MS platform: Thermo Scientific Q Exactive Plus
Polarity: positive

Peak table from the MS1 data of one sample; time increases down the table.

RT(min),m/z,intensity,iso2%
14.20,97.4243,6.9e5,-
14.22,570.4199,2.8e6,-
14.22,906.6700,1.7e6,17
14.22,470.3498,1.3e6,-
14.22,623.4521,9.7e5,-
14.22,461.2499,9.5e5,-
14.22,690.4399,8.6e5,-
14.22,122.0962,5.6e5,-
14.23,510.3989,3.8e6,-
14.23,776.5712,3.2e6,-
14.23,453.8390,1.8e6,-
14.23,646.4144,1.1e6,-
14.23,455.3336,1.0e6,-
14.23,445.3260,8.1e5,-
14.23,275.1572,7.9e5,-
14.23,535.3797,5.4e5,-
14.24,540.4453,2.7e6,-
14.24,533.3445,7.5e5,-
14.24,128.1018,6.8e5,-
14.25,526.3938,2.1e6,-
14.25,602.3880,1.5e6,-
14.25,501.3538,1.2e6,-
14.25,601.4384,1.0e6,-
14.25,461.3616,8.7e5,-
14.25,97.4251,5.3e5,-
14.25,443.3507,4.7e5,-
14.27,448.3368,1.6e6,-
14.27,431.3507,1.5e6,-
14.27,85.1001,1.5e6,-
14.27,536.3884,1.3e6,-
14.27,466.3280,1.0e6,-
14.27,702.4986,7.6e5,-
14.27,128.1431,7.3e5,-
14.27,489.3173,6.2e5,-
14.27,786.5985,6.0e5,-
14.27,89.0584,5.3e5,-
14.27,630.4413,4.8e5,-
14.28,423.3616,8.8e5,-
14.28,832.5967,7.8e5,-
14.28,608.4286,5.1e5,-
14.29,452.3934,4.3e6,-
14.29,649.4480,1.9e6,-
14.29,514.3754,1.9e6,-
14.29,788.5348,1.7e6,18
14.29,658.4721,1.5e6,-
14.29,579.4257,1.5e6,-
14.29,834.6127,1.0e6,-
14.29,85.1015,8.6e5,-
14.29,438.3778,7.6e5,-
14.29,98.0134,7.2e5,-
14.29,97.9686,6.9e5,-
14.31,482.3675,3.4e6,-
14.31,461.3445,2.1e6,-
14.31,141.9584,1.9e6,-
14.31,110.5216,1.8e6,-
14.31,369.3469,8.3e5,-
14.31,200.9954,6.5e5,-
14.31,159.9690,5.8e5,-
14.31,463.8224,5.8e5,-
14.31,231.1314,4.7e5,-
14.32,614.4462,2.6e6,-
14.32,605.4218,2.0e6,-
14.32,408.3676,1.7e6,-
14.32,205.0169,1.6e6,-
14.32,515.3546,1.4e6,-
14.32,514.3363,1.3e6,-
14.32,138.9951,1.2e6,-
14.32,99.0135,9.4e5,-
14.32,586.4144,5.9e5,-
14.32,426.3236,4.8e5,-
14.33,492.3627,3.9e6,-
14.33,561.3963,3.9e6,-
14.33,144.9820,2.7e6,-
14.33,89.5065,2.6e6,-
14.33,790.5868,1.9e6,-
14.33,109.0222,1.7e6,-
14.33,228.2320,1.6e6,-
14.33,539.4145,1.0e6,-
14.33,97.5142,9.6e5,-
14.33,579.9272,7.9e5,-
14.33,142.1588,7.6e5,-
14.33,452.8311,6.4e5,-
14.33,136.0213,6.0e5,-
14.35,438.3419,2.8e6,-
14.35,557.4130,1.4e6,-
14.35,100.1119,7.6e5,-
14.35,564.4026,6.3e5,-
14.36,471.3286,4.1e6,-
14.36,746.5611,4.0e6,-
14.36,495.3883,1.9e6,-
14.36,758.5677,1.4e6,-
14.36,333.1508,1.1e6,-
14.36,922.6656,8.8e5,-
14.36,472.8278,6.6e5,-
14.36,674.4669,5.1e5,-
14.37,341.2659,3.3e6,-
14.37,451.3623,3.1e6,-
14.37,300.2894,2.6e6,-
14.37,535.3991,1.3e6,-
14.37,496.4198,9.8e5,-
